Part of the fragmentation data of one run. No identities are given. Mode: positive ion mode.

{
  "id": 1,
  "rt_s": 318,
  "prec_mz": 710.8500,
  "peakList": {"267.147": 7,"384.059": 6,"398.003": 6,"401.931": 6,"428.310": 7,"456.094": 6,"483.304": 8,"507.221": 7,"522.241": 7,"532.979": 6,"550.319": 5,"581.122": 14,"588.991": 6,"602.437": 13,"608.599": 6,"621.238": 5,"622.984": 8,"630.363": 9,"631.122": 7,"639.403": 9,"640.993": 12,"648.065": 26,"649.007": 11,"656.841": 14,"664.030": 14,"665.440": 8,"666.297": 16,"666.996": 16,"674.061": 23,"675.184": 17,"678.123": 7,"691.784": 60,"692.294": 71,"693.032": 100,"693.932": 8,"701.187": 14}
}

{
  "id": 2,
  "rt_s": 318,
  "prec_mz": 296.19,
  "peakList": {"149.956": 5,"222.069": 5,"234.073": 7,"236.133": 9,"237.055": 5,"250.063": 13,"251.181": 7,"252.181": 14,"260.073": 7,"260.928": 4,"268.223": 7,"277.079": 6,"278.130": 100,"279.087": 12}
}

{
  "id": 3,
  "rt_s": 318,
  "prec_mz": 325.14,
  "peakList": {"235.082": 5,"263.068": 6,"264.107": 4,"265.131": 5,"268.044": 91,"269.177": 36,"279.062": 33,"281.155": 9,"289.027": 11,"306.145": 8,"307.080": 100,"308.016": 17}
}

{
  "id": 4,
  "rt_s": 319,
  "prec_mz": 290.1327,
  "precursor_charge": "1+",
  "peakList": {"151.080": 4,"168.084": 36,"230.209": 8,"231.107": 5,"234.158": 15,"244.214": 14,"245.139": 5,"246.219": 9,"252.200": 28,"254.096": 8,"262.156": 5,"271.220": 17,"272.111": 100,"273.105": 16}
}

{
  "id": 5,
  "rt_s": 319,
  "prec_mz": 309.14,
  "peakList": {"247.039": 10,"248.231": 6,"249.066": 7,"250.139": 5,"262.091": 4,"263.049": 14,"264.056": 12,"265.081": 11,"273.038": 11,"281.110": 6,"290.112": 20,"291.088": 100,"292.064": 22}
}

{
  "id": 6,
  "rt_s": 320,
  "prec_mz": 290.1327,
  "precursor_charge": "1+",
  "peakList": {"166.035": 7,"168.094": 10,"169.078": 5,"245.076": 6,"246.122": 5,"247.153": 9,"252.143": 5,"253.240": 6,"272.093": 18,"273.140": 100,"274.017": 10,"290.130": 11}
}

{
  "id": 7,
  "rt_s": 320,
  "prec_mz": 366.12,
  "peakList": {"292.108": 4,"302.071": 5,"303.155": 4,"305.174": 5,"306.234": 9,"307.075": 4,"319.117": 6,"320.161": 13,"321.092": 11,"322.276": 13,"330.071": 12,"347.094": 38,"348.124": 100,"349.105": 25}
}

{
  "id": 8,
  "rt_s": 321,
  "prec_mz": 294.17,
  "peakList": {"230.148": 11,"232.203": 6,"234.166": 7,"248.105": 15,"249.073": 6,"250.149": 12,"258.255": 8,"275.141": 9,"276.104": 100,"277.030": 15,"284.927": 5}
}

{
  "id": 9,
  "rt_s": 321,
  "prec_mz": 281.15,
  "peakList": {"193.028": 5,"219.141": 5,"220.113": 6,"235.134": 15,"236.124": 6,"237.028": 10,"245.163": 10,"253.129": 6,"262.219": 8,"263.016": 100,"264.088": 17,"281.153": 10}
}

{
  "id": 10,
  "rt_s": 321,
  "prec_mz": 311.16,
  "peakList": {"249.137": 6,"251.093": 7,"265.101": 18,"266.114": 6,"267.177": 17,"275.134": 8,"293.104": 100,"294.116": 18,"311.165": 18}
}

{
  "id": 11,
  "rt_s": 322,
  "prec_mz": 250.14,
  "peakList": {"97.977": 6,"162.138": 4,"176.034": 6,"178.142": 4,"189.002": 7,"190.075": 15,"192.090": 24,"204.082": 24,"205.148": 8,"206.068": 20,"208.075": 10,"214.132": 7,"218.007": 8,"222.154": 18,"231.198": 6,"232.076": 100,"233.004": 24,"234.967": 9}
}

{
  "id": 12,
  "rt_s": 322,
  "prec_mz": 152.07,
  "peakList": {"82.919": 40,"95.961": 6,"109.954": 100,"110.902": 10,"124.078": 28,"125.007": 5,"130.991": 5,"133.969": 48,"135.015": 23}
}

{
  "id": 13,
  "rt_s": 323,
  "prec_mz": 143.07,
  "peakList": {"70.904": 6,"82.931": 8,"96.909": 19,"98.916": 7,"100.941": 14,"101.954": 8,"110.878": 40,"114.956": 10,"124.888": 100}
}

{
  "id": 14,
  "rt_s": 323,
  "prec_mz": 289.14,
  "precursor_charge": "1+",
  "peakList": {"138.151": 5,"150.976": 10,"152.066": 6,"168.055": 96,"169.079": 30,"227.126": 4,"229.130": 6,"234.169": 24,"235.180": 13,"243.089": 11,"244.054": 5,"245.067": 11,"247.064": 4,"252.092": 54,"253.195": 29,"270.161": 96,"271.048": 100,"272.108": 29,"289.141": 38}
}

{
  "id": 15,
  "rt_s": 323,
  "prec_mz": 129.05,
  "peakList": {"82.932": 28,"86.949": 47,"87.945": 5,"96.956": 18,"100.938": 14,"101.932": 16,"110.947": 100,"111.924": 17}
}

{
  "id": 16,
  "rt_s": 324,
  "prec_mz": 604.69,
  "peakList": {"235.247": 5,"313.101": 4,"396.294": 5,"455.071": 7,"473.087": 5,"490.204": 5,"505.345": 4,"506.214": 5,"509.696": 7,"516.129": 4,"524.975": 5,"532.304": 7,"533.249": 7,"540.242": 5,"541.185": 20,"541.981": 6,"543.315": 17,"550.633": 9,"551.148": 16,"558.091": 16,"559.153": 5,"560.346": 14,"561.207": 24,"568.021": 15,"568.982": 28,"569.884": 6,"572.491": 6,"573.915": 4,"583.212": 4,"586.047": 100,"587.161": 70,"588.179": 5,"595.453": 12}
}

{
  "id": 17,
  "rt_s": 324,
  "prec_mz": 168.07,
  "peakList": {"125.969": 100,"139.952": 9,"149.981": 50}
}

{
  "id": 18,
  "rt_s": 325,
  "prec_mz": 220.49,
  "peakList": {"174.063": 8,"175.070": 9,"176.128": 6,"177.013": 8,"177.997": 11,"179.063": 9,"192.055": 10,"193.169": 5,"202.095": 34,"203.042": 100}
}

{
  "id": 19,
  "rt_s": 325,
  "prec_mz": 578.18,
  "peakList": {"322.267": 6,"372.148": 5,"502.255": 5,"516.163": 9,"523.991": 4,"532.097": 7,"533.352": 8,"534.023": 23,"534.538": 5,"541.190": 5,"542.109": 21,"542.908": 18,"559.129": 27,"560.086": 100,"561.012": 29,"569.148": 4}
}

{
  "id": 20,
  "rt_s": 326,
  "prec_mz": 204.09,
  "peakList": {"121.943": 5,"125.984": 40,"135.962": 5,"137.987": 11,"144.147": 6,"148.006": 9,"158.002": 18,"159.991": 8,"161.044": 13,"162.032": 34,"167.970": 33,"172.189": 10,"174.191": 6,"174.965": 6,"176.078": 39,"186.021": 100,"186.991": 8,"189.163": 6,"204.092": 91}
}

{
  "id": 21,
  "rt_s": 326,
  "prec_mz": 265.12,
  "peakList": {"203.058": 6,"205.028": 7,"219.073": 10,"221.093": 19,"223.106": 6,"229.042": 4,"235.166": 6,"237.128": 9,"247.087": 100,"248.132": 10}
}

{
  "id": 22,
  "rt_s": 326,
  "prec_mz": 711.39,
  "peakList": {"237.982": 4,"253.064": 5,"356.224": 5,"367.429": 8,"431.462": 10,"499.336": 5,"547.334": 10,"581.043": 10,"582.638": 12,"606.238": 5,"622.057": 5,"629.325": 6,"657.149": 5,"667.256": 18,"671.609": 12,"675.152": 26,"676.141": 15,"684.323": 5,"693.109": 100,"694.104": 40}
}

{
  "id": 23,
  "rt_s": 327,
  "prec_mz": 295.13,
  "peakList": {"230.234": 7,"231.249": 4,"232.205": 4,"233.142": 4,"234.111": 7,"235.191": 7,"248.135": 6,"249.044": 14,"250.178": 8,"251.023": 11,"253.190": 4,"259.102": 10,"263.083": 4,"267.247": 5,"276.191": 48,"277.077": 100,"277.978": 13}
}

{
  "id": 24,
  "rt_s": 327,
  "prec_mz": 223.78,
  "peakList": {"139.036": 6,"149.095": 5,"150.059": 5,"151.159": 5,"161.198": 5,"163.068": 13,"163.993": 10,"164.946": 14,"177.021": 14,"178.069": 35,"179.044": 11,"180.022": 6,"181.066": 11,"182.068": 8,"193.122": 9,"195.154": 11,"196.172": 19,"205.032": 83,"206.115": 100,"206.981": 12}
}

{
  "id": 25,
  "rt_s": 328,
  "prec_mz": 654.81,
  "peakList": {"412.858": 4,"450.145": 5,"549.329": 5,"564.839": 5,"568.280": 5,"572.176": 8,"575.459": 4,"592.174": 4,"593.117": 9,"593.972": 4,"595.148": 4,"600.038": 6,"600.877": 6,"609.030": 8,"610.123": 23,"611.296": 19,"619.173": 25,"622.193": 4,"636.107": 100,"637.147": 87,"645.900": 9}
}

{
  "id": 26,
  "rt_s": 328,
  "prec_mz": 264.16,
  "peakList": {"178.140": 4,"186.106": 4,"190.016": 6,"191.154": 4,"201.999": 6,"204.083": 17,"205.180": 6,"206.115": 6,"208.014": 5,"215.125": 5,"218.084": 14,"220.073": 18,"221.003": 5,"222.061": 9,"228.046": 6,"231.864": 6,"236.025": 11,"246.033": 100,"247.014": 18}
}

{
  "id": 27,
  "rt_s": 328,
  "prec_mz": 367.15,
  "peakList": {"303.133": 5,"304.136": 6,"305.212": 5,"306.151": 7,"307.050": 5,"308.023": 6,"320.147": 5,"321.016": 11,"322.168": 10,"323.071": 9,"324.022": 7,"331.089": 15,"348.227": 38,"349.052": 100,"350.062": 24}
}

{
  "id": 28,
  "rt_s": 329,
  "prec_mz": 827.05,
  "peakList": {"288.255": 7,"300.826": 10,"326.854": 11,"334.342": 7,"356.373": 7,"375.142": 12,"410.322": 8,"428.879": 12,"436.279": 8,"468.048": 12,"477.322": 12,"573.238": 19,"614.235": 13,"622.914": 7,"663.028": 7,"676.371": 7,"698.236": 10,"708.199": 7,"716.319": 27,"720.071": 12,"721.249": 6,"736.202": 8,"736.916": 17,"746.360": 18,"747.417": 6,"763.893": 10,"764.485": 26,"766.258": 13,"780.991": 15,"782.276": 20,"783.090": 38,"785.383": 9,"794.652": 12,"808.184": 78,"809.133": 100,"810.576": 12}
}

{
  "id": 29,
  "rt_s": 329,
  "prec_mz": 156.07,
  "peakList": {"95.895": 9,"97.011": 5,"109.908": 20,"110.972": 6,"113.942": 100,"124.029": 4,"128.021": 26,"137.963": 65,"138.925": 11}
}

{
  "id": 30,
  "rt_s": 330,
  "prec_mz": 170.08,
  "peakList": {"85.934": 5,"109.972": 17,"110.904": 10,"112.048": 4,"123.986": 11,"125.078": 5,"126.091": 8,"127.047": 4,"127.947": 67,"138.038": 8,"141.990": 19,"151.977": 100,"153.030": 16}
}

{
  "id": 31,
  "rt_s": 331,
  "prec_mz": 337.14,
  "peakList": {"272.978": 6,"275.218": 7,"277.237": 4,"291.214": 15,"292.119": 8,"293.159": 12,"301.220": 9,"307.002": 4,"309.204": 5,"318.270": 8,"319.080": 100,"320.126": 19}
}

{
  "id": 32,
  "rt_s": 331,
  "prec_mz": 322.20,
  "peakList": {"122.000": 5,"192.111": 23,"249.256": 5,"258.183": 4,"260.090": 7,"262.215": 8,"263.220": 4,"276.106": 20,"278.098": 14,"286.100": 11,"290.151": 5,"292.114": 5,"294.144": 10,"304.145": 100,"305.049": 23}
}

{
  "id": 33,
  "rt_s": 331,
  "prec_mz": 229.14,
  "peakList": {"128.951": 6,"146.927": 8,"151.091": 5,"159.134": 5,"166.105": 5,"169.004": 10,"183.038": 8,"183.919": 5,"185.070": 5,"193.076": 7,"198.020": 17,"200.961": 10,"210.077": 9,"211.043": 100,"212.027": 12}
}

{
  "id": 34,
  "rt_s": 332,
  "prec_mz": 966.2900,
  "peakList": {"324.115": 5,"435.040": 8,"550.528": 10,"558.917": 4,"599.204": 8,"610.025": 7,"708.055": 9,"714.098": 17,"724.359": 10,"733.218": 7,"759.722": 44,"775.166": 12,"781.036": 16,"838.124": 36,"856.691": 9,"868.148": 19,"901.546": 28,"910.074": 17,"921.071": 23,"922.137": 44,"947.633": 100,"948.269": 13,"949.707": 27,"951.616": 14}
}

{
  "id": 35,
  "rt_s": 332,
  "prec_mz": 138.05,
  "peakList": {"81.935": 15,"94.966": 16,"95.882": 100,"96.952": 45,"97.953": 8,"109.100": 6,"109.906": 71,"110.915": 25,"119.843": 93,"121.021": 41}
}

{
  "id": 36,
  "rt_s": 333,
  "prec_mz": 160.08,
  "peakList": {"59.049": 8,"87.947": 6,"100.038": 9,"114.019": 25,"115.012": 6,"115.876": 15,"117.938": 16,"118.971": 4,"127.014": 4,"128.021": 13,"130.105": 10,"132.004": 14,"133.029": 10,"141.983": 100,"143.078": 66}
}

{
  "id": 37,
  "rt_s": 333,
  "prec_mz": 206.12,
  "peakList": {"122.003": 6,"135.995": 7,"146.110": 9,"149.971": 11,"159.939": 25,"161.034": 5,"162.023": 8,"164.125": 16,"176.008": 6,"178.059": 29,"188.080": 100,"189.180": 15,"191.037": 14}
}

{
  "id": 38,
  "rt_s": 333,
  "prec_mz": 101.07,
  "peakList": {"55.917": 4,"73.021": 21,"73.978": 41,"82.927": 100,"83.952": 19}
}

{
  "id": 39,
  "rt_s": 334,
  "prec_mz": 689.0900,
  "peakList": {"323.110": 5,"333.013": 4,"353.111": 5,"435.903": 5,"442.058": 4,"463.048": 4,"471.356": 8,"483.318": 5,"563.818": 7,"565.319": 11,"590.652": 7,"594.329": 7,"608.408": 9,"626.126": 9,"628.133": 7,"629.259": 11,"633.943": 5,"635.423": 5,"643.059": 11,"644.079": 12,"645.332": 25,"649.742": 6,"652.224": 25,"653.187": 23,"654.059": 8,"669.763": 28,"670.327": 50,"671.140": 100,"672.268": 11}
}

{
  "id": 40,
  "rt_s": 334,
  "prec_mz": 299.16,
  "peakList": {"165.127": 5,"235.108": 6,"236.117": 6,"237.044": 7,"238.138": 6,"239.019": 7,"240.011": 5,"253.090": 83,"254.274": 5,"255.150": 11,"256.044": 5,"263.044": 9,"264.017": 5,"271.065": 6,"280.099": 19,"281.107": 100,"282.037": 25,"289.976": 4}
}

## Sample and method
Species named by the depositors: Coral reef sea water
Acquired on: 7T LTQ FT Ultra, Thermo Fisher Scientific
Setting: near-shore hard bottom reef
Material: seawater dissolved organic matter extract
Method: reverse phase LC, positive ESI, FT-ICR
Treatment: off reef seawater
Project: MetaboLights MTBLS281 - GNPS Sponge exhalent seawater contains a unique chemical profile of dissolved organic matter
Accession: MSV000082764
